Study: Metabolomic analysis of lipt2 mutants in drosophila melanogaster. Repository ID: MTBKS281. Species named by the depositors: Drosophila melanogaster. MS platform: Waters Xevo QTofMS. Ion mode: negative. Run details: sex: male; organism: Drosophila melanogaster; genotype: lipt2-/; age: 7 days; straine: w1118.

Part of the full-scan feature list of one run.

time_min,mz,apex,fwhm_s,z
13.18,426.966,2.9e1,4,-
13.20,181.072,3.0e1,5,-
13.38,163.074,2.8e2,5,1
13.38,181.070,3.7e1,11,-
13.44,157.996,2.9e1,15,-
13.46,59.015,1.9e2,651,-
13.49,159.101,1.9e2,4,-
13.52,229.143,4.3e1,7,-
13.70,181.073,3.2e1,13,-
13.87,127.000,1.3e2,172,-
13.90,141.016,3.5e2,417,1
13.91,158.989,3.9e1,26,1
13.98,128.958,4.4e1,62,-
13.99,383.289,4.6e1,8,-
14.00,373.266,8.0e1,4,-
14.00,397.307,5.5e1,8,1
14.00,375.262,3.1e1,7,-
14.02,274.166,5.0e1,4,-
14.04,264.137,7.2e1,4,-
14.04,153.054,5.9e1,5,-
14.04,415.158,3.1e1,4,-
14.05,72.944,4.8e1,12,-
14.05,156.102,4.5e1,6,-
14.06,119.034,3.7e1,78,-
14.11,181.068,3.0e1,13,-
14.12,241.156,4.8e1,6,-
14.12,200.096,4.2e1,15,-
14.14,127.077,4.3e1,4,-
14.16,100.935,3.5e1,34,-
14.19,435.107,1.3e2,4,1
14.20,218.984,1.5e2,4,1
14.21,262.977,1.1e2,4,-
14.21,230.141,5.4e1,4,-
14.25,215.125,2.9e1,5,-
14.26,242.139,1.3e2,4,-
14.27,198.150,6.8e1,4,-
14.28,202.094,3.4e1,5,-
14.29,159.045,1.6e2,6,-
14.29,73.030,1.4e2,4,-
14.29,101.024,8.8e1,4,-
14.32,299.231,5.7e1,3,-
14.33,267.102,1.4e2,4,-
14.33,112.986,7.0e1,95,-
14.33,129.093,4.5e1,6,-
14.33,219.045,3.3e1,15,-
14.35,240.160,1.1e2,4,-
14.39,185.117,1.4e2,3,-
14.39,224.163,1.0e2,3,-
14.41,156.102,3.2e1,6,-
14.42,244.156,6.4e1,5,-
14.43,269.138,6.8e1,5,-
14.44,209.086,8.0e1,6,-
14.46,208.101,1.4e2,4,-
14.46,318.905,1.3e2,3,-
14.46,312.975,6.2e1,3,-
14.47,316.910,9.8e1,4,-
14.47,320.900,6.1e1,6,-
14.48,219.048,4.1e1,9,-
14.49,200.100,4.8e1,10,-
14.49,202.096,4.0e1,24,-
14.49,181.070,3.8e1,48,-
14.51,253.144,2.0e2,3,-
14.53,293.118,4.5e1,5,-
14.53,257.180,3.3e1,4,-
14.55,177.092,7.3e1,3,-
14.55,389.253,2.9e1,4,-
14.56,187.133,1.1e3,3,1
14.56,141.091,1.1e3,4,1
14.56,342.191,5.5e1,3,-
14.57,143.107,8.3e2,4,1
14.57,72.944,6.8e1,41,-
14.58,300.182,1.0e2,4,-
14.58,70.947,7.7e1,100,-
14.60,200.099,5.2e1,4,-
14.60,318.978,4.8e1,5,-
14.60,243.163,3.7e1,3,-
14.61,437.055,4.3e1,6,-
14.63,329.234,1.5e2,4,1
14.63,365.213,1.2e2,4,-
14.63,349.192,9.5e1,8,-
14.63,367.207,5.1e1,5,-
14.64,293.176,5.8e2,4,1
14.64,309.173,1.1e2,4,-
14.64,331.151,1.0e2,4,-
14.64,182.991,3.6e1,22,-
14.65,329.154,3.2e2,4,-
14.65,345.153,3.8e1,6,-
14.67,228.162,3.1e1,6,-
14.68,193.088,2.2e2,3,-
14.68,501.068,1.4e2,5,-
14.68,412.965,8.0e1,3,-
14.68,511.099,6.0e1,5,-
14.68,503.061,4.1e1,3,-
14.68,219.046,3.2e1,11,-
14.70,326.198,3.1e2,5,-
14.70,565.077,1.1e2,6,-
14.70,257.173,4.8e1,6,-
14.71,211.134,1.2e2,4,-
14.72,213.150,3.7e2,4,-
14.72,449.155,1.7e2,5,1
